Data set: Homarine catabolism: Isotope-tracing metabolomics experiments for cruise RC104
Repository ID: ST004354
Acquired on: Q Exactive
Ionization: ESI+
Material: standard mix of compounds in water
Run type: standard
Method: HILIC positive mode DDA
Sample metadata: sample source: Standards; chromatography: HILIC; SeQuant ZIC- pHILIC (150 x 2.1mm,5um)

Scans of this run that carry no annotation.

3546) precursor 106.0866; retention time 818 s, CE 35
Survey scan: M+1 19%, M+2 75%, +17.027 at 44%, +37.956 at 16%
| m/z | I |
| ----- | ----- |
| 58.0659 | 73 |
| 64.9555 | 168 |
| 70.0658 | 654 |
| 88.0762 | 976 |
| 106.0867 | 1000 |

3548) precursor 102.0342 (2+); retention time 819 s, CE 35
| m/z | I |
| ----- | ----- |
| 56.9656 | 645 |
| 58.0658 | 137 |
| 60.9585 | 1000 |
| 67.5106 | 305 |
| 70.0132 | 98 |
| 72.0815 | 69 |
| 74.0608 | 152 |
| 74.0971 | 389 |
| 76.5158 | 146 |
| 79.0185 | 729 |
| 88.0238 | 535 |
| 90.5264 | 226 |
| 97.0080 | 91 |
| 99.5315 | 121 |

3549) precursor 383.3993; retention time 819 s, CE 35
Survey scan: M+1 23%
| m/z | I |
| ----- | ----- |
| 193.1334 | 379 |
| 202.9440 | 259 |
| 220.9668 | 452 |
| 220.9781 | 687 |
| 266.9570 | 1000 |
| 267.9771 | 237 |
| 272.3329 | 281 |
| 285.9316 | 262 |
| 290.9236 | 494 |
| 308.9118 | 370 |
| 308.9342 | 437 |
| 345.1982 | 277 |

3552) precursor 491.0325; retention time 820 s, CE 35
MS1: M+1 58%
| m/z | I |
| ----- | ----- |
| 108.1136 | 58 |
| 136.0619 | 547 |
| 178.0726 | 187 |
| 219.0577 | 64 |
| 223.2403 | 78 |
| 227.0020 | 75 |
| 236.9416 | 73 |
| 274.0192 | 133 |
| 353.9852 | 137 |
| 354.8726 | 63 |
| 388.0502 | 229 |
| 450.0068 | 169 |
| 468.0163 | 1000 |
| 491.0341 | 129 |

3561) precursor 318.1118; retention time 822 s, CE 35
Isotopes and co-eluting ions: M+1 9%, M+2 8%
| m/z | I |
| ----- | ----- |
| 216.9099 | 127 |
| 219.0167 | 92 |
| 230.0329 | 151 |
| 248.0435 | 474 |
| 254.0329 | 215 |
| 268.0490 | 81 |
| 270.0644 | 191 |
| 272.0437 | 152 |
| 272.0799 | 188 |
| 288.0743 | 176 |
| 290.0902 | 685 |
| 295.0957 | 766 |
| 313.1063 | 1000 |
| 318.1117 | 219 |

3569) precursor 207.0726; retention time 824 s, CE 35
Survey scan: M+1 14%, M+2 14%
| m/z | I |
| ----- | ----- |
| 78.0179 | 57 |
| 83.9921 | 50 |
| 89.9874 | 70 |
| 100.0248 | 283 |
| 109.0287 | 56 |
| 118.0351 | 231 |
| 120.0144 | 99 |
| 127.8642 | 90 |
| 132.1182 | 51 |
| 143.0302 | 1000 |
| 161.0407 | 401 |
| 166.0461 | 228 |
| 175.1606 | 50 |
| 195.8387 | 56 |

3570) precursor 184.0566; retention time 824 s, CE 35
| m/z | I |
| ----- | ----- |
| 117.0511 | 269 |
| 118.0353 | 232 |
| 135.0616 | 230 |
| 136.0456 | 187 |
| 136.9965 | 309 |
| 137.9975 | 976 |
| 143.0304 | 179 |
| 155.0068 | 458 |
| 156.0079 | 1000 |
| 161.0135 | 306 |
| 161.0408 | 447 |
| 178.0228 | 168 |
| 179.0238 | 560 |
| 179.0512 | 166 |

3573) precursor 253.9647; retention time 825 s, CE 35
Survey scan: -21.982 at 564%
| m/z | I |
| ----- | ----- |
| 65.0154 | 67 |
| 109.9458 | 57 |
| 141.9516 | 58 |
| 182.9809 | 199 |
| 184.9777 | 124 |
| 200.9916 | 120 |
| 205.9964 | 266 |
| 207.9940 | 162 |
| 212.9383 | 917 |
| 218.8190 | 143 |
| 218.8318 | 108 |
| 230.9486 | 1000 |
| 248.9466 | 693 |
| 253.9644 | 203 |

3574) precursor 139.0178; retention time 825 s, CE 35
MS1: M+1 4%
| m/z | I |
| ----- | ----- |
| 56.9656 | 1000 |
| 73.8972 | 58 |
| 73.9258 | 57 |
| 73.9840 | 66 |
| 77.0797 | 47 |
| 88.8745 | 61 |
| 97.9919 | 125 |
| 116.0020 | 130 |
| 120.1425 | 53 |
| 134.0121 | 65 |

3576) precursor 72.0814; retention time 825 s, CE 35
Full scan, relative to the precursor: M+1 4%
| m/z | I |
| ----- | ----- |
| 55.0550 | 113 |
| 57.0581 | 38 |
| 72.0815 | 1000 |

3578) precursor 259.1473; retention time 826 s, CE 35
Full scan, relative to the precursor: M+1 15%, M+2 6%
| m/z | I |
| ----- | ----- |
| 56.0104 | 81 |
| 71.9903 | 81 |
| 80.9330 | 75 |
| 209.9683 | 127 |
| 212.9614 | 180 |
| 212.9762 | 1000 |
| 217.1589 | 123 |
| 218.2230 | 81 |
| 235.9922 | 814 |
| 241.1586 | 98 |

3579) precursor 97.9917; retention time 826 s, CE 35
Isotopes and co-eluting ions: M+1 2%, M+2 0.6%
| m/z | I |
| ----- | ----- |
| 56.9656 | 1000 |

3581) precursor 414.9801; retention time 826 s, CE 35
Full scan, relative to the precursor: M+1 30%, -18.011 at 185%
| m/z | I |
| ----- | ----- |
| 63.0956 | 365 |
| 64.0939 | 276 |
| 101.8619 | 284 |
| 101.9501 | 305 |
| 119.0857 | 1000 |
| 189.2188 | 362 |
| 198.0535 | 331 |
| 234.0151 | 295 |
| 251.9805 | 730 |
| 335.4052 | 336 |

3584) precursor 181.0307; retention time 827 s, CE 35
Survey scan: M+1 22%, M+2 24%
| m/z | I |
| ----- | ----- |
| 116.9885 | 89 |
| 134.9989 | 1000 |
| 153.0094 | 899 |
| 158.0149 | 338 |
| 176.0254 | 528 |
| 181.0308 | 22 |

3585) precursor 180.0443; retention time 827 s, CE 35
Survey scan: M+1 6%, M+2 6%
| m/z | I |
| ----- | ----- |
| 56.9656 | 1000 |
| 57.0707 | 33 |
| 97.9918 | 528 |
| 116.0021 | 802 |
| 134.0125 | 946 |
| 134.9989 | 159 |
| 139.0176 | 66 |
| 152.0230 | 195 |
| 153.0093 | 162 |
| 156.9809 | 38 |
| 157.0284 | 105 |
| 158.0150 | 50 |
| 174.9917 | 66 |
| 176.0255 | 78 |

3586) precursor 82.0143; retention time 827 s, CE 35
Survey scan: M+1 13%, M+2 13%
| m/z | I |
| ----- | ----- |
| 58.9985 | 92 |
| 61.9767 | 46 |
| 62.0245 | 56 |
| 64.9781 | 44 |
| 65.0252 | 45 |
| 71.0298 | 1000 |
| 72.0529 | 46 |
| 77.0091 | 127 |
| 80.0351 | 356 |
| 82.0144 | 152 |

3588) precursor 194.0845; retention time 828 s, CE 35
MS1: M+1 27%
| m/z | I |
| ----- | ----- |
| 58.0659 | 102 |
| 71.0736 | 61 |
| 72.0815 | 682 |
| 77.9789 | 18 |
| 107.0497 | 21 |
| 123.0113 | 196 |
| 135.0441 | 399 |
| 141.0215 | 42 |
| 147.0805 | 55 |
| 148.0456 | 18 |
| 149.0596 | 31 |
| 152.0459 | 18 |
| 171.0614 | 58 |
| 194.0846 | 1000 |

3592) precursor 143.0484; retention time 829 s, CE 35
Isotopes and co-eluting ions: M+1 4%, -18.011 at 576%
| m/z | I |
| ----- | ----- |
| 60.9584 | 581 |
| 71.9464 | 315 |
| 83.9779 | 327 |
| 97.0766 | 767 |
| 100.1127 | 740 |
| 102.0224 | 444 |
| 105.0680 | 311 |
| 118.0352 | 328 |
| 119.0231 | 357 |
| 120.0241 | 380 |
| 120.0330 | 834 |
| 135.0618 | 351 |
| 136.0457 | 513 |
| 137.9982 | 1000 |

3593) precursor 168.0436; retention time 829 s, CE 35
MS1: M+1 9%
| m/z | I |
| ----- | ----- |
| 84.0119 | 95 |
| 100.0248 | 33 |
| 102.0223 | 786 |
| 104.0016 | 33 |
| 120.0327 | 558 |
| 122.0120 | 296 |
| 125.0380 | 69 |
| 140.0224 | 146 |
| 140.0342 | 414 |
| 143.0484 | 65 |
| 145.0278 | 1000 |
| 163.0201 | 73 |
| 163.0383 | 330 |
| 168.0432 | 141 |

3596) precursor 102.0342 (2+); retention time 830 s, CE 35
| m/z | I |
| ----- | ----- |
| 56.9656 | 556 |
| 58.0659 | 110 |
| 59.0611 | 60 |
| 60.9584 | 1000 |
| 67.5106 | 198 |
| 70.0131 | 72 |
| 72.0814 | 45 |
| 74.0607 | 125 |
| 74.0971 | 311 |
| 76.5158 | 128 |
| 78.9689 | 49 |
| 79.0185 | 617 |
| 88.0237 | 526 |
| 90.5263 | 146 |

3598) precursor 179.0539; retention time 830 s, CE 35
| m/z | I |
| ----- | ----- |
| 56.9257 | 64 |
| 60.0319 | 68 |
| 65.0637 | 68 |
| 86.0051 | 67 |
| 97.0011 | 142 |
| 115.0117 | 1000 |
| 115.0339 | 79 |
| 116.0020 | 70 |
| 121.1016 | 75 |
| 133.0221 | 851 |
| 138.0275 | 212 |
| 145.8527 | 71 |
| 156.0378 | 141 |
| 164.0401 | 87 |

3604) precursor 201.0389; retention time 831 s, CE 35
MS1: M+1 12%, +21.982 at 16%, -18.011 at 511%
| m/z | I |
| ----- | ----- |
| 134.9992 | 131 |
| 136.9590 | 252 |
| 136.9965 | 653 |
| 153.0098 | 90 |
| 154.9692 | 600 |
| 155.0068 | 730 |
| 160.0122 | 699 |
| 172.9798 | 100 |
| 176.0253 | 90 |
| 177.9854 | 80 |
| 178.0047 | 154 |
| 178.0227 | 1000 |
| 195.9877 | 110 |
| 196.0126 | 144 |

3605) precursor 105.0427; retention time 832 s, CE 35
| m/z | I |
| ----- | ----- |
| 79.0548 | 922 |
| 92.0640 | 1000 |

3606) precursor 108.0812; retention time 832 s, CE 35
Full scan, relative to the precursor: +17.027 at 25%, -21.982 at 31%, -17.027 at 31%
| m/z | I |
| ----- | ----- |
| 51.0433 | 15 |
| 55.0550 | 17 |
| 56.0014 | 14 |
| 62.9317 | 18 |
| 108.0811 | 1000 |

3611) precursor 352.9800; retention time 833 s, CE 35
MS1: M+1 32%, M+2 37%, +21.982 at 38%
| m/z | I |
| ----- | ----- |
| 58.0428 | 108 |
| 142.0253 | 121 |
| 192.9895 | 1000 |
| 210.9998 | 706 |
| 214.9884 | 115 |
| 216.0053 | 854 |
| 234.0159 | 681 |
| 239.0215 | 378 |

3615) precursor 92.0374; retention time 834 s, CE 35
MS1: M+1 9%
| m/z | I |
| ----- | ----- |
| 52.0190 | 1000 |
| 54.9050 | 86 |
| 65.0267 | 162 |
| 66.0218 | 100 |

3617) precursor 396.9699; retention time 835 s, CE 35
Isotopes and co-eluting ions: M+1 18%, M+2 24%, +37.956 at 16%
| m/z | I |
| ----- | ----- |
| 52.0447 | 193 |
| 65.0517 | 189 |
| 65.0561 | 249 |
| 192.9895 | 1000 |
| 211.0000 | 611 |
| 216.0055 | 859 |
| 220.8051 | 377 |
| 220.8174 | 486 |
| 234.0162 | 771 |
| 239.0210 | 353 |
| 239.2132 | 237 |
| 375.2233 | 240 |

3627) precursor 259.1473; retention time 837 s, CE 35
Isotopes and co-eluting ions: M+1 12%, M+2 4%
| m/z | I |
| ----- | ----- |
| 73.9221 | 78 |
| 155.9900 | 94 |
| 194.9666 | 85 |
| 209.9676 | 167 |
| 212.9610 | 200 |
| 212.9763 | 1000 |
| 217.1590 | 169 |
| 217.9890 | 535 |
| 230.9333 | 155 |
| 235.9920 | 789 |

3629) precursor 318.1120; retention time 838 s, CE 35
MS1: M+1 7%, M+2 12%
| m/z | I |
| ----- | ----- |
| 201.0068 | 56 |
| 219.0171 | 98 |
| 230.0330 | 153 |
| 248.0437 | 552 |
| 254.0332 | 286 |
| 268.0487 | 92 |
| 270.0647 | 195 |
| 272.0435 | 158 |
| 272.0796 | 152 |
| 288.0749 | 193 |
| 290.0905 | 747 |
| 295.0959 | 796 |
| 313.1066 | 1000 |
| 318.1121 | 212 |

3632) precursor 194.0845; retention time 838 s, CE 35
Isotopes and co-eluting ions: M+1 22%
| m/z | I |
| ----- | ----- |
| 58.0659 | 98 |
| 71.0735 | 53 |
| 72.0815 | 632 |
| 102.0401 | 18 |
| 107.0493 | 20 |
| 123.0112 | 231 |
| 135.0441 | 331 |
| 141.0216 | 46 |
| 147.0805 | 47 |
| 148.0452 | 34 |
| 149.0597 | 26 |
| 171.0614 | 53 |
| 189.0719 | 39 |
| 194.0846 | 1000 |

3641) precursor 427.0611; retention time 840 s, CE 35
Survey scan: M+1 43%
| m/z | I |
| ----- | ----- |
| 97.0288 | 36 |
| 215.1441 | 193 |
| 215.1574 | 122 |
| 248.9470 | 43 |
| 266.9577 | 92 |
| 272.0030 | 283 |
| 289.9270 | 39 |
| 290.0133 | 1000 |
| 307.9391 | 40 |
| 308.0234 | 89 |
| 313.0295 | 82 |
| 324.3265 | 66 |
| 404.0457 | 130 |
| 422.0558 | 318 |

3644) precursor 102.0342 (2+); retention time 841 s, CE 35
| m/z | I |
| ----- | ----- |
| 56.9656 | 512 |
| 58.0659 | 94 |
| 60.9585 | 1000 |
| 67.5106 | 257 |
| 70.0134 | 99 |
| 72.0814 | 77 |
| 74.0607 | 133 |
| 74.0971 | 316 |
| 76.5158 | 104 |
| 79.0185 | 754 |
| 88.0237 | 556 |
| 90.5264 | 67 |
| 99.5316 | 73 |
| 102.0342 | 50 |

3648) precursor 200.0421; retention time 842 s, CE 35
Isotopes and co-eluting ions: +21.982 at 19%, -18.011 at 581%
| m/z | I |
| ----- | ----- |
| 132.9660 | 99 |
| 135.9947 | 82 |
| 135.9997 | 529 |
| 150.9767 | 259 |
| 152.9740 | 217 |
| 153.0096 | 142 |
| 153.9733 | 109 |
| 154.0103 | 798 |
| 159.0157 | 641 |
| 176.0256 | 99 |
| 177.0263 | 1000 |
| 182.0322 | 109 |
| 194.9868 | 343 |
| 200.0428 | 96 |

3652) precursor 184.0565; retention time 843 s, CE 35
| m/z | I |
| ----- | ----- |
| 117.0511 | 221 |
| 118.0352 | 203 |
| 119.9877 | 110 |
| 135.0616 | 224 |
| 136.0456 | 228 |
| 136.9964 | 281 |
| 137.9973 | 846 |
| 143.0301 | 148 |
| 155.0069 | 358 |
| 156.0078 | 1000 |
| 161.0133 | 303 |
| 161.0407 | 409 |
| 179.0238 | 405 |
| 179.0514 | 188 |

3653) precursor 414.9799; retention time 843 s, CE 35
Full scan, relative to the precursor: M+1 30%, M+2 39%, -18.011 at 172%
| m/z | I |
| ----- | ----- |
| 65.0846 | 267 |
| 76.8881 | 286 |
| 97.0289 | 752 |
| 103.0432 | 304 |
| 119.0859 | 1000 |
| 123.0556 | 991 |
| 125.9881 | 251 |
| 251.9809 | 799 |
| 295.9556 | 283 |
| 356.8886 | 544 |
| 359.4139 | 313 |
| 381.9584 | 302 |

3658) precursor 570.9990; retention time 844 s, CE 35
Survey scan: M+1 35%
| m/z | I |
| ----- | ----- |
| 73.9356 | 59 |
| 136.0618 | 588 |
| 214.1107 | 1000 |
| 230.8416 | 53 |
| 232.0830 | 91 |
| 279.1944 | 65 |
| 298.8968 | 76 |
| 316.9068 | 84 |
| 376.9072 | 73 |
| 393.0458 | 68 |
| 468.0169 | 78 |
| 473.3105 | 59 |
| 529.9744 | 407 |
| 543.6715 | 82 |

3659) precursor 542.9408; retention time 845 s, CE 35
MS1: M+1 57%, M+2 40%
| m/z | I |
| ----- | ----- |
| 53.8941 | 222 |
| 55.0732 | 228 |
| 80.1156 | 227 |
| 84.0120 | 235 |
| 122.9972 | 253 |
| 247.0166 | 247 |
| 250.9794 | 1000 |
| 267.0535 | 238 |
| 273.9953 | 379 |
| 291.9616 | 243 |
| 331.1962 | 225 |
| 401.3443 | 272 |
| 408.3127 | 226 |
| 466.5497 | 278 |

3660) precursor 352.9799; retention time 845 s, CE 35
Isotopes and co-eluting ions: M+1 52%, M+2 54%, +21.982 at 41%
| m/z | I |
| ----- | ----- |
| 56.0515 | 77 |
| 58.9040 | 92 |
| 62.9534 | 100 |
| 62.9953 | 125 |
| 82.0313 | 87 |
| 192.9898 | 1000 |
| 207.8915 | 95 |
| 210.9999 | 670 |
| 212.2703 | 102 |
| 216.0052 | 580 |
| 234.0156 | 479 |
| 239.0215 | 291 |
| 293.7379 | 125 |

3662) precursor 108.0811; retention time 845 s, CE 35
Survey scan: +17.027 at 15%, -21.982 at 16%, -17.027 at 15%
| m/z | I |
| ----- | ----- |
| 74.0095 | 17 |
| 74.0842 | 15 |
| 108.0812 | 1000 |

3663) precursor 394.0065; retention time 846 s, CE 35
| m/z | I |
| ----- | ----- |
| 53.9333 | 479 |
| 80.0479 | 405 |
| 87.0481 | 429 |
| 139.9295 | 455 |
| 192.9897 | 596 |
| 216.0063 | 534 |
| 218.9429 | 466 |
| 274.9593 | 1000 |
| 277.0423 | 392 |
| 317.8624 | 500 |
| 334.8217 | 466 |

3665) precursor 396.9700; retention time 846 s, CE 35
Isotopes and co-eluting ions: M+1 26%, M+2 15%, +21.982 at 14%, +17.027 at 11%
| m/z | I |
| ----- | ----- |
| 80.0954 | 176 |
| 86.9781 | 169 |
| 109.8624 | 164 |
| 192.9894 | 585 |
| 210.9999 | 542 |
| 216.0051 | 1000 |
| 218.8486 | 708 |
| 234.0157 | 398 |
| 239.0217 | 415 |
| 301.9728 | 229 |
| 370.8965 | 396 |
| 381.3495 | 291 |
| 384.3954 | 234 |
| 390.8756 | 187 |

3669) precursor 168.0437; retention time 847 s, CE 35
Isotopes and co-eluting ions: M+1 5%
| m/z | I |
| ----- | ----- |
| 78.0226 | 34 |
| 84.0120 | 81 |
| 102.0223 | 815 |
| 104.0016 | 42 |
| 120.0327 | 671 |
| 122.0119 | 344 |
| 125.0381 | 83 |
| 140.0224 | 148 |
| 140.0342 | 242 |
| 143.0482 | 60 |
| 145.0277 | 1000 |
| 163.0204 | 69 |
| 163.0382 | 355 |
| 168.0434 | 168 |

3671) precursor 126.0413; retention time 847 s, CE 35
| m/z | I |
| ----- | ----- |
| 83.0151 | 103 |
| 85.0515 | 112 |
| 101.0254 | 685 |
| 101.0285 | 89 |
| 102.0223 | 1000 |
| 103.0195 | 128 |
| 103.0256 | 746 |
| 119.0357 | 500 |
| 120.0143 | 150 |
| 120.0327 | 850 |
| 121.0151 | 643 |
| 121.0293 | 104 |
| 121.0358 | 422 |
| 124.0413 | 97 |

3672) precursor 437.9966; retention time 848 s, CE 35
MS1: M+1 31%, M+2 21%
| m/z | I |
| ----- | ----- |
| 65.0275 | 256 |
| 100.0077 | 262 |
| 156.8775 | 325 |
| 216.0051 | 300 |
| 245.0587 | 269 |
| 274.9599 | 1000 |
| 414.0063 | 261 |
| 428.0311 | 293 |

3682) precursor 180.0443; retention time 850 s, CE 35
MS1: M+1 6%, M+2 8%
| m/z | I |
| ----- | ----- |
| 116.9885 | 83 |
| 134.9989 | 1000 |
| 153.0094 | 950 |
| 158.0148 | 344 |
| 176.0254 | 516 |

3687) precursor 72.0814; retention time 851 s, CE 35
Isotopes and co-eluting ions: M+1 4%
| m/z | I |
| ----- | ----- |
| 55.0551 | 135 |
| 57.0581 | 51 |
| 72.0815 | 1000 |

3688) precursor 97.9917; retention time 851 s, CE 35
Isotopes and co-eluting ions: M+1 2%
| m/z | I |
| ----- | ----- |
| 56.9656 | 1000 |

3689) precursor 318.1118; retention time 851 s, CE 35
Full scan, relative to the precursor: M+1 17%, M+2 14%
| m/z | I |
| ----- | ----- |
| 219.0173 | 101 |
| 230.0330 | 142 |
| 248.0438 | 417 |
| 254.0334 | 226 |
| 268.0487 | 100 |
| 270.0640 | 197 |
| 272.0438 | 150 |
| 272.0800 | 184 |
| 286.0587 | 85 |
| 288.0753 | 142 |
| 290.0905 | 747 |
| 295.0958 | 803 |
| 313.1065 | 1000 |
| 318.1119 | 185 |

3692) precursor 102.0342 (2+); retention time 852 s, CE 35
| m/z | I |
| ----- | ----- |
| 56.9655 | 615 |
| 58.0659 | 136 |
| 59.0612 | 69 |
| 60.9584 | 1000 |
| 67.5106 | 292 |
| 70.0134 | 86 |
| 72.0815 | 72 |
| 74.0607 | 94 |
| 74.0971 | 361 |
| 76.5158 | 154 |
| 79.0185 | 849 |
| 88.0237 | 439 |
| 90.5263 | 97 |
| 97.0079 | 64 |

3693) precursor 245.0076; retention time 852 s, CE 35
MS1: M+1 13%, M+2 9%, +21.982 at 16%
| m/z | I |
| ----- | ----- |
| 77.0090 | 39 |
| 100.0248 | 239 |
| 118.0351 | 192 |
| 180.9651 | 38 |
| 198.9757 | 471 |
| 198.9923 | 59 |
| 203.9809 | 151 |
| 216.9861 | 122 |
| 218.9550 | 40 |
| 221.9916 | 1000 |
| 234.9633 | 72 |
| 239.9680 | 79 |
| 240.0021 | 70 |
| 245.0075 | 123 |

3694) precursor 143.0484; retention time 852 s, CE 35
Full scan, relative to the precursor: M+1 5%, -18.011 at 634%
| m/z | I |
| ----- | ----- |
| 60.9584 | 636 |
| 74.9057 | 293 |
| 86.1222 | 302 |
| 95.0498 | 462 |
| 96.0405 | 315 |
| 97.0763 | 543 |
| 100.1125 | 579 |
| 102.0224 | 698 |
| 104.0576 | 303 |
| 118.0351 | 753 |
| 120.0237 | 377 |
| 120.0326 | 944 |
| 136.0455 | 626 |
| 137.9979 | 1000 |

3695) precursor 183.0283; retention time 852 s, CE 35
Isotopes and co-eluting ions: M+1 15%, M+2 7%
| m/z | I |
| ----- | ----- |
| 110.0716 | 48 |
| 118.9860 | 49 |
| 134.9988 | 30 |
| 135.9997 | 41 |
| 136.9963 | 840 |
| 153.0093 | 29 |
| 154.0101 | 52 |
| 155.0067 | 1000 |
| 160.0122 | 324 |
| 166.1341 | 26 |
| 178.0227 | 543 |
| 183.0283 | 54 |

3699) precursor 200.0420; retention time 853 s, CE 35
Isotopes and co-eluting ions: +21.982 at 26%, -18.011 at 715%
| m/z | I |
| ----- | ----- |
| 132.9660 | 99 |
| 134.9991 | 175 |
| 135.9918 | 113 |
| 135.9996 | 582 |
| 150.9765 | 102 |
| 152.9737 | 138 |
| 153.0095 | 179 |
| 154.0101 | 675 |
| 159.0158 | 655 |
| 176.0252 | 126 |
| 177.0263 | 1000 |
| 182.0320 | 151 |
| 194.9865 | 342 |
| 200.0424 | 92 |

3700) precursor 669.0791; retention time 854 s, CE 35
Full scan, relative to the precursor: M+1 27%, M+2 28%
| m/z | I |
| ----- | ----- |
| 214.9782 | 166 |
| 231.0434 | 278 |
| 232.9889 | 196 |
| 260.9837 | 421 |
| 266.9406 | 156 |
| 288.9790 | 161 |
| 292.9555 | 711 |
| 320.9506 | 547 |
| 330.0230 | 90 |
| 364.0107 | 132 |
| 395.9828 | 351 |
| 540.0369 | 109 |
| 594.0472 | 167 |
| 669.0786 | 1000 |

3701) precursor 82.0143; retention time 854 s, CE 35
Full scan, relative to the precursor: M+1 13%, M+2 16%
| m/z | I |
| ----- | ----- |
| 56.9655 | 58 |
| 62.0245 | 38 |
| 64.8822 | 32 |
| 64.9972 | 32 |
| 71.0298 | 1000 |
| 77.0090 | 115 |
| 80.0350 | 206 |
| 82.0143 | 77 |

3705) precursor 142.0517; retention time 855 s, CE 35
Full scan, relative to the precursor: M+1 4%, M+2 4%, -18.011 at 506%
| m/z | I |
| ----- | ----- |
| 55.9113 | 85 |
| 56.9688 | 84 |
| 65.0874 | 85 |
| 96.0531 | 191 |
| 101.0255 | 139 |
| 119.0359 | 228 |
| 135.9924 | 118 |
| 136.9963 | 1000 |

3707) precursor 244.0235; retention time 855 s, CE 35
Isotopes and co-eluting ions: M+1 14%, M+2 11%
| m/z | I |
| ----- | ----- |
| 82.0144 | 52 |
| 100.0248 | 394 |
| 109.9552 | 24 |
| 118.0351 | 322 |
| 179.9811 | 459 |
| 197.9919 | 1000 |
| 202.9972 | 185 |
| 215.9565 | 168 |
| 221.0076 | 247 |
| 226.1800 | 64 |
| 233.9670 | 110 |
| 238.9727 | 93 |
| 244.0240 | 27 |

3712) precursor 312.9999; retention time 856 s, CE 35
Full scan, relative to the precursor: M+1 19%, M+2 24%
| m/z | I |
| ----- | ----- |
| 64.9204 | 86 |
| 91.0548 | 599 |
| 134.9988 | 209 |
| 149.0232 | 211 |
| 153.0095 | 352 |
| 158.0147 | 636 |
| 176.0254 | 1000 |
| 181.0306 | 388 |
| 199.0417 | 362 |
| 271.9292 | 114 |
| 272.9490 | 81 |
| 289.9414 | 95 |
| 298.1549 | 79 |
| 307.9384 | 100 |

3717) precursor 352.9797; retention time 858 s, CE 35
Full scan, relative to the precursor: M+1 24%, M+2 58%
| m/z | I |
| ----- | ----- |
| 64.8953 | 124 |
| 110.0995 | 124 |
| 111.9644 | 139 |
| 136.1021 | 172 |
| 192.9894 | 1000 |
| 210.9996 | 688 |
| 216.0055 | 715 |
| 234.0160 | 573 |
| 239.0213 | 351 |
| 312.2191 | 154 |

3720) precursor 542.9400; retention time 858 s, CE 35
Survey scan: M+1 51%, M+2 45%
| m/z | I |
| ----- | ----- |
| 57.0250 | 565 |
| 90.0831 | 573 |
| 115.8406 | 604 |
| 127.8740 | 531 |
| 194.1503 | 640 |
| 227.0045 | 656 |
| 250.9802 | 1000 |
| 260.1382 | 598 |
| 262.8536 | 733 |
| 279.9719 | 732 |
| 387.2534 | 709 |
| 465.4158 | 651 |

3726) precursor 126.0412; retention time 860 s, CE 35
| m/z | I |
| ----- | ----- |
| 57.9615 | 92 |
| 84.9277 | 150 |
| 100.0248 | 141 |
| 101.0253 | 699 |
| 102.0223 | 1000 |
| 103.0193 | 248 |
| 103.0256 | 977 |
| 119.0360 | 404 |
| 120.0145 | 137 |
| 120.0326 | 812 |
| 121.0150 | 867 |
| 121.0360 | 631 |
| 126.0414 | 179 |

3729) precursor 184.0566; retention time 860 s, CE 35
| m/z | I |
| ----- | ----- |
| 117.0511 | 343 |
| 118.0351 | 238 |
| 119.9879 | 115 |
| 135.0615 | 264 |
| 136.0456 | 163 |
| 136.9964 | 328 |
| 137.9972 | 833 |
| 143.0302 | 170 |
| 155.0068 | 328 |
| 156.0077 | 1000 |
| 161.0135 | 316 |
| 161.0406 | 532 |
| 179.0238 | 501 |
| 179.0512 | 227 |

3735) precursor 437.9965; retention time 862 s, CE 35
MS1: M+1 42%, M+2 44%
| m/z | I |
| ----- | ----- |
| 55.9427 | 216 |
| 79.9992 | 310 |
| 80.0669 | 281 |
| 91.1212 | 338 |
| 126.8729 | 272 |
| 220.0834 | 1000 |
| 232.1598 | 227 |
| 272.9634 | 273 |
| 274.9605 | 661 |
| 277.1640 | 271 |
| 301.9948 | 256 |
| 327.3057 | 239 |
| 370.2582 | 237 |
| 377.8102 | 282 |

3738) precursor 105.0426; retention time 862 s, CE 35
| m/z | I |
| ----- | ----- |
| 73.0374 | 788 |
| 87.0642 | 841 |
| 95.0499 | 1000 |
| 103.0551 | 689 |

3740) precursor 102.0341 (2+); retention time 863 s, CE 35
| m/z | I |
| ----- | ----- |
| 56.9655 | 480 |
| 58.0659 | 123 |
| 59.0612 | 48 |
| 60.9584 | 1000 |
| 67.5106 | 294 |
| 70.0131 | 65 |
| 72.0814 | 46 |
| 74.0607 | 147 |
| 74.0971 | 248 |
| 76.5158 | 121 |
| 79.0185 | 807 |
| 88.0237 | 410 |
| 90.5263 | 143 |
| 97.0080 | 56 |

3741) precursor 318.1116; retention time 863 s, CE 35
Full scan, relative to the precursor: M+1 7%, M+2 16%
| m/z | I |
| ----- | ----- |
| 219.0170 | 105 |
| 230.0332 | 140 |
| 248.0436 | 467 |
| 254.0330 | 260 |
| 268.0486 | 104 |
| 270.0643 | 214 |
| 272.0438 | 155 |
| 272.0794 | 168 |
| 288.0750 | 153 |
| 289.9247 | 89 |
| 290.0904 | 708 |
| 295.0957 | 765 |
| 313.1064 | 1000 |
| 318.1120 | 208 |

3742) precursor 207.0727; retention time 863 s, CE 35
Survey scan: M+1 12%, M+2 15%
| m/z | I |
| ----- | ----- |
| 57.0402 | 58 |
| 75.9996 | 61 |
| 82.0143 | 77 |
| 100.0247 | 352 |
| 100.0279 | 61 |
| 117.0401 | 58 |
| 118.0350 | 214 |
| 120.0143 | 110 |
| 143.0302 | 1000 |
| 161.0409 | 266 |
| 166.0349 | 71 |
| 166.0461 | 153 |
| 184.0451 | 216 |
| 202.0230 | 63 |

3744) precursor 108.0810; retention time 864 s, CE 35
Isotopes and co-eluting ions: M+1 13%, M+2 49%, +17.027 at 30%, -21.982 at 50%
| m/z | I |
| ----- | ----- |
| 67.9912 | 17 |
| 73.9487 | 16 |
| 108.0810 | 1000 |

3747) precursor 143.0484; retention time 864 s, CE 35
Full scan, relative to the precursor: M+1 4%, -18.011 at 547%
| m/z | I |
| ----- | ----- |
| 60.9584 | 461 |
| 64.9188 | 356 |
| 78.0700 | 400 |
| 95.0497 | 508 |
| 97.0764 | 561 |
| 100.1126 | 493 |
| 102.0224 | 754 |
| 118.0353 | 724 |
| 118.9038 | 332 |
| 119.9878 | 640 |
| 120.0328 | 652 |
| 135.0614 | 408 |
| 136.0456 | 1000 |
| 137.9975 | 945 |

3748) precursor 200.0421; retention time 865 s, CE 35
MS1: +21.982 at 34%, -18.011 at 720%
| m/z | I |
| ----- | ----- |
| 117.9813 | 91 |
| 132.9660 | 137 |
| 134.9987 | 149 |
| 135.9997 | 602 |
| 150.9764 | 305 |
| 152.9741 | 148 |
| 153.0096 | 131 |
| 154.0101 | 693 |
| 159.0157 | 602 |
| 176.0254 | 184 |
| 177.0262 | 1000 |
| 194.9248 | 103 |
| 194.9871 | 341 |
| 200.0429 | 132 |

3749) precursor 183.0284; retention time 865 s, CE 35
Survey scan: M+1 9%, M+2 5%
| m/z | I |
| ----- | ----- |
| 110.0716 | 52 |
| 118.9862 | 51 |
| 134.9989 | 29 |
| 135.9996 | 40 |
| 136.9964 | 881 |
| 153.0096 | 31 |
| 154.0102 | 46 |
| 155.0068 | 1000 |
| 160.0123 | 349 |
| 166.1339 | 29 |
| 178.0228 | 542 |
| 183.0283 | 40 |

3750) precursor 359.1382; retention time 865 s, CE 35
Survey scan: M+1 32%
| m/z | I |
| ----- | ----- |
| 226.9758 | 117 |
| 248.0427 | 152 |
| 286.9439 | 135 |
| 289.9241 | 413 |
| 290.0906 | 340 |
| 295.0961 | 342 |
| 306.9035 | 191 |
| 307.9329 | 136 |
| 312.9252 | 273 |
| 313.1062 | 488 |
| 330.9361 | 1000 |
| 331.9380 | 175 |
| 335.9092 | 121 |
| 348.9469 | 371 |

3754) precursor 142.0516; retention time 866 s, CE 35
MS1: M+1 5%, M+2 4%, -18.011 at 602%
| m/z | I |
| ----- | ----- |
| 77.0500 | 91 |
| 93.0652 | 84 |
| 96.0529 | 89 |
| 101.0255 | 144 |
| 119.0358 | 180 |
| 136.9964 | 1000 |

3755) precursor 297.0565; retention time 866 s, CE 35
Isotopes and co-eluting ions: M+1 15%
| m/z | I |
| ----- | ----- |
| 117.0399 | 286 |
| 135.0502 | 262 |
| 145.0347 | 295 |
| 158.0665 | 355 |
| 168.0504 | 283 |
| 184.0453 | 606 |
| 189.0241 | 390 |
| 212.0401 | 265 |
| 215.0897 | 1000 |
| 268.9548 | 324 |
| 273.9640 | 438 |
| 274.0410 | 384 |
| 288.9392 | 289 |
| 291.9594 | 372 |

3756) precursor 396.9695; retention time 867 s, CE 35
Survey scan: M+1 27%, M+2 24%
| m/z | I |
| ----- | ----- |
| 60.0157 | 275 |
| 192.9893 | 1000 |
| 211.0002 | 429 |
| 216.0052 | 802 |
| 216.1219 | 280 |
| 234.0157 | 427 |
| 282.7186 | 308 |
| 367.7047 | 272 |
| 380.7908 | 289 |
| 383.1181 | 293 |

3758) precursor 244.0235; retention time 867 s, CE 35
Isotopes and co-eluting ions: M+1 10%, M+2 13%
| m/z | I |
| ----- | ----- |
| 82.0144 | 51 |
| 100.0248 | 374 |
| 118.0351 | 265 |
| 179.9811 | 420 |
| 197.9918 | 1000 |
| 202.9971 | 199 |
| 214.9559 | 22 |
| 215.9563 | 94 |
| 220.9495 | 34 |
| 221.0078 | 253 |
| 233.9668 | 107 |
| 238.9355 | 40 |
| 238.9724 | 108 |
| 244.0238 | 43 |

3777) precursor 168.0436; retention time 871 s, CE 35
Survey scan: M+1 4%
| m/z | I |
| ----- | ----- |
| 84.0120 | 62 |
| 102.0223 | 795 |
| 104.0015 | 38 |
| 120.0327 | 606 |
| 122.0120 | 330 |
| 125.0381 | 72 |
| 127.0173 | 35 |
| 140.0224 | 140 |
| 140.0343 | 121 |
| 143.0484 | 66 |
| 145.0277 | 1000 |
| 163.0202 | 73 |
| 163.0383 | 353 |
| 168.0435 | 146 |

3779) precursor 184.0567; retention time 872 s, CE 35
| m/z | I |
| ----- | ----- |
| 117.0511 | 365 |
| 118.0352 | 268 |
| 119.9876 | 140 |
| 135.0616 | 339 |
| 136.0455 | 204 |
| 136.9964 | 394 |
| 137.9975 | 978 |
| 143.0301 | 199 |
| 155.0069 | 402 |
| 156.0078 | 1000 |
| 161.0135 | 339 |
| 161.0408 | 551 |
| 179.0240 | 594 |
| 179.0512 | 227 |

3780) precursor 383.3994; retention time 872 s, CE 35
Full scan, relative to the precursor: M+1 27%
| m/z | I |
| ----- | ----- |
| 85.8684 | 273 |
| 126.8585 | 256 |
| 141.0184 | 228 |
| 146.9421 | 264 |
| 248.9479 | 288 |
| 266.9576 | 1000 |
| 267.9583 | 403 |
| 290.9247 | 462 |
| 291.8380 | 288 |
| 310.1009 | 289 |
| 318.8607 | 276 |
| 334.7264 | 297 |

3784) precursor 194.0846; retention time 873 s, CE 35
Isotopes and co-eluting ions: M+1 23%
| m/z | I |
| ----- | ----- |
| 58.0659 | 88 |
| 59.0499 | 22 |
| 70.0658 | 27 |
| 71.0735 | 61 |
| 72.0815 | 703 |
| 123.0113 | 202 |
| 135.0442 | 423 |
| 141.0217 | 59 |
| 147.0803 | 40 |
| 149.0596 | 18 |
| 166.0559 | 19 |
| 171.0613 | 82 |
| 189.0717 | 39 |
| 194.0846 | 1000 |

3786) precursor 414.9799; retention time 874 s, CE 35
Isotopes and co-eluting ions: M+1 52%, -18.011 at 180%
| m/z | I |
| ----- | ----- |
| 119.0858 | 1000 |
| 131.8501 | 341 |
| 134.9206 | 406 |
| 239.0198 | 338 |
| 251.9810 | 962 |
| 274.9962 | 518 |
| 379.7902 | 374 |

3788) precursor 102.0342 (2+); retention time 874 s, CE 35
| m/z | I |
| ----- | ----- |
| 56.9656 | 440 |
| 58.0659 | 64 |
| 60.9584 | 1000 |
| 67.5107 | 200 |
| 70.0132 | 86 |
| 72.0814 | 70 |
| 74.0607 | 120 |
| 74.0970 | 298 |
| 76.5158 | 162 |
| 79.0185 | 668 |
| 88.0237 | 339 |
| 90.5263 | 136 |
| 97.0080 | 74 |
| 99.5314 | 78 |

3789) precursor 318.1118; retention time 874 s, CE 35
| m/z | I |
| ----- | ----- |
| 216.1174 | 136 |
| 219.0172 | 82 |
| 230.0333 | 161 |
| 248.0437 | 500 |
| 254.0331 | 263 |
| 270.0644 | 200 |
| 272.0441 | 162 |
| 272.0799 | 174 |
| 286.0592 | 75 |
| 288.0750 | 153 |
| 290.0904 | 821 |
| 295.0959 | 780 |
| 313.1064 | 1000 |
| 318.1118 | 183 |

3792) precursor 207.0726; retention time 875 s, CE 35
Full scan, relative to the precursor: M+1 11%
| m/z | I |
| ----- | ----- |
| 55.9000 | 73 |
| 81.9734 | 74 |
| 100.0248 | 398 |
| 118.0351 | 261 |
| 120.0143 | 97 |
| 143.0302 | 1000 |
| 161.0408 | 284 |
| 166.0461 | 163 |
| 184.0453 | 270 |
| 184.0552 | 63 |

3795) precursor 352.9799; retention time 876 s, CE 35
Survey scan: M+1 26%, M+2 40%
| m/z | I |
| ----- | ----- |
| 50.0506 | 127 |
| 58.0056 | 144 |
| 192.9898 | 973 |
| 195.1709 | 137 |
| 210.9999 | 1000 |
| 216.0054 | 798 |
| 216.8960 | 630 |
| 216.9095 | 521 |
| 234.0162 | 592 |
| 239.0211 | 409 |
| 326.8857 | 161 |

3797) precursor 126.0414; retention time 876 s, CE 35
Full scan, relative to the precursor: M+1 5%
| m/z | I |
| ----- | ----- |
| 85.0513 | 96 |
| 101.0255 | 762 |
| 102.0223 | 1000 |
| 103.0194 | 141 |
| 103.0255 | 798 |
| 108.9087 | 80 |
| 119.0357 | 364 |
| 120.0145 | 114 |
| 120.0327 | 828 |
| 121.0151 | 670 |
| 121.0297 | 121 |
| 121.0359 | 561 |
| 124.0415 | 96 |
| 126.0422 | 78 |

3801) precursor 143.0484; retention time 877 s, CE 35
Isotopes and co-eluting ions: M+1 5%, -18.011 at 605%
| m/z | I |
| ----- | ----- |
| 60.9584 | 450 |
| 64.9181 | 262 |
| 76.9343 | 269 |
| 97.0765 | 889 |
| 100.1126 | 384 |
| 102.0223 | 790 |
| 118.0351 | 420 |
| 119.9880 | 288 |
| 120.0238 | 564 |
| 120.0327 | 460 |
| 135.0618 | 505 |
| 136.0455 | 729 |
| 137.9977 | 1000 |

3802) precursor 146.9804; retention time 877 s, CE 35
| m/z | I |
| ----- | ----- |
| 64.9280 | 211 |
| 91.0633 | 32 |
| 123.9646 | 1000 |
| 146.9804 | 106 |

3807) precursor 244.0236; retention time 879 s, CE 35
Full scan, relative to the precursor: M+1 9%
| m/z | I |
| ----- | ----- |
| 82.0144 | 49 |
| 100.0248 | 332 |
| 118.0351 | 310 |
| 179.9812 | 453 |
| 197.9919 | 1000 |
| 202.9970 | 208 |
| 215.0761 | 158 |
| 215.0895 | 176 |
| 215.9564 | 107 |
| 221.0081 | 183 |
| 226.1799 | 41 |
| 233.9669 | 115 |
| 238.9726 | 152 |
| 244.0241 | 41 |

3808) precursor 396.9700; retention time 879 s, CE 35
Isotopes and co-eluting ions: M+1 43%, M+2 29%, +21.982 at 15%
| m/z | I |
| ----- | ----- |
| 105.8466 | 208 |
| 174.8360 | 201 |
| 192.9895 | 996 |
| 211.0000 | 860 |
| 216.0054 | 755 |
| 219.2031 | 1000 |
| 231.8425 | 211 |
| 234.0161 | 643 |
| 239.0211 | 456 |
| 323.0270 | 214 |
| 347.9190 | 241 |
| 355.3867 | 211 |

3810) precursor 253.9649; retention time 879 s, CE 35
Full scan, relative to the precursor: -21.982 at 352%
| m/z | I |
| ----- | ----- |
| 50.0042 | 48 |
| 57.0567 | 44 |
| 124.9650 | 48 |
| 186.2301 | 48 |
| 212.9381 | 887 |
| 230.9489 | 1000 |
| 248.9467 | 460 |
| 253.9647 | 193 |
